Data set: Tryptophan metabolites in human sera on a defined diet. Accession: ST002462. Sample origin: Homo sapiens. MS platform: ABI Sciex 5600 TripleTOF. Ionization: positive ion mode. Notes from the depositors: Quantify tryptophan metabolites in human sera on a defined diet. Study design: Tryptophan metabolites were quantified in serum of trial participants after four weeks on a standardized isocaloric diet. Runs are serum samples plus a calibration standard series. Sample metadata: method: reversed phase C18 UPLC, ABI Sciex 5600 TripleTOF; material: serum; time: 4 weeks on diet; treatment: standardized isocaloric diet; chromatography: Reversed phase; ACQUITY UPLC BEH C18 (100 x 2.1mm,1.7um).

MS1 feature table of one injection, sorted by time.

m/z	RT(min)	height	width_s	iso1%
371.143	13.19	1.3e2	25	-
188.074	13.19	1.3e2	23	-
359.265	13.23	7.1e2	9	-
271.294	13.23	5.6e2	25	-
309.240	13.23	5.0e2	14	-
255.224	13.23	3.3e2	37	-
363.223	13.23	3.3e2	11	-
199.191	13.23	2.9e2	16	-
373.315	13.23	2.9e2	18	-
253.169	13.23	2.7e2	9	-
282.278	13.23	2.7e2	11	-
409.304	13.23	2.6e2	30	-
395.287	13.23	2.5e2	21	-
265.207	13.23	2.4e2	32	-
163.164	13.23	2.3e2	30	-
368.226	13.23	1.9e2	25	-
369.269	13.23	1.6e2	30	-
423.284	13.26	5.6e2	16	-
213.171	13.26	4.4e2	9	-
241.206	13.26	4.1e2	9	-
351.218	13.26	3.6e2	14	-
363.294	13.26	3.4e2	18	-
261.171	13.26	3.0e2	25	-
385.354	13.26	1.9e2	34	-
321.241	13.26	1.6e2	23	-
395.251	13.26	1.5e2	16	-
393.279	13.26	1.2e2	18	-
437.304	13.30	7.0e2	18	-
415.321	13.30	4.0e2	32	-
430.428	13.30	2.6e2	14	-
270.310	13.30	1.2e2	9	-
349.328	13.30	1.1e2	34	-
221.177	13.34	5.3e2	9	-
450.352	13.34	4.8e2	9	-
480.368	13.34	4.1e2	25	-
483.317	13.34	3.5e2	9	-
97.108	13.34	3.1e2	11	-
153.105	13.34	2.9e2	23	-
170.134	13.34	2.1e2	21	-
323.256	13.34	2.1e2	30	-
355.231	13.34	8.6e1	18	-
383.347	13.38	6.8e2	25	-
296.328	13.38	6.2e2	16	-
499.383	13.38	4.8e2	18	-
319.229	13.38	4.6e2	28	-
307.224	13.38	3.5e2	18	-
445.419	13.38	3.2e2	18	-
299.295	13.38	2.7e2	25	-
343.286	13.38	2.6e2	23	-
371.359	13.38	2.4e2	78	-
445.385	13.38	2.2e2	11	-
297.332	13.38	2.1e2	23	-
433.419	13.38	2.0e2	34	-
361.278	13.38	2.0e2	14	-
340.319	13.38	1.9e2	21	-
347.261	13.38	1.8e2	57	-
325.274	13.38	1.7e2	25	-
283.294	13.38	1.6e2	21	-
272.295	13.38	1.5e2	25	-
465.362	13.42	7.3e2	14	-
155.121	13.42	5.8e2	18	-
214.202	13.42	5.7e2	21	-
53.016	13.42	4.6e2	34	-
109.110	13.42	3.2e2	25	-
188.148	13.42	2.8e2	14	-
395.381	13.42	2.2e2	30	-
303.230	13.42	2.1e2	11	-
200.185	13.42	1.7e2	14	-
215.149	13.42	1.2e2	41	-
310.236	13.46	3.0e2	14	-
255.261	13.46	1.6e2	21	-
165.129	13.46	1.6e2	14	-
277.176	13.46	1.3e2	14	-
407.829	13.49	6.5e2	11	-
124.098	13.49	5.6e2	14	-
429.380	13.49	5.1e2	14	-
52.021	13.49	4.7e2	16	-
55.045	13.49	4.1e2	30	-
334.275	13.49	3.7e2	14	-
294.276	13.49	3.1e2	28	-
455.348	13.49	3.0e2	30	-
399.814	13.49	3.0e2	16	-
123.110	13.49	1.5e2	18	-
139.125	13.49	1.2e2	90	-
407.293	13.49	9.4e1	14	-
183.157	13.49	8.5e1	14	-
251.193	13.53	5.4e2	16	-
367.254	13.53	5.3e2	25	-
211.133	13.53	3.9e2	14	-
385.812	13.53	3.7e2	11	-
449.307	13.53	3.2e2	18	-
489.414	13.53	3.1e2	14	-
384.362	13.53	3.0e2	21	-
316.262	13.53	2.1e2	30	-
289.287	13.53	1.5e2	9	-
291.189	13.53	1.3e2	14	-
355.150	13.53	1.2e2	14	-
366.275	13.57	6.8e2	14	33
227.225	13.57	5.9e2	14	-
460.350	13.57	4.5e2	14	-
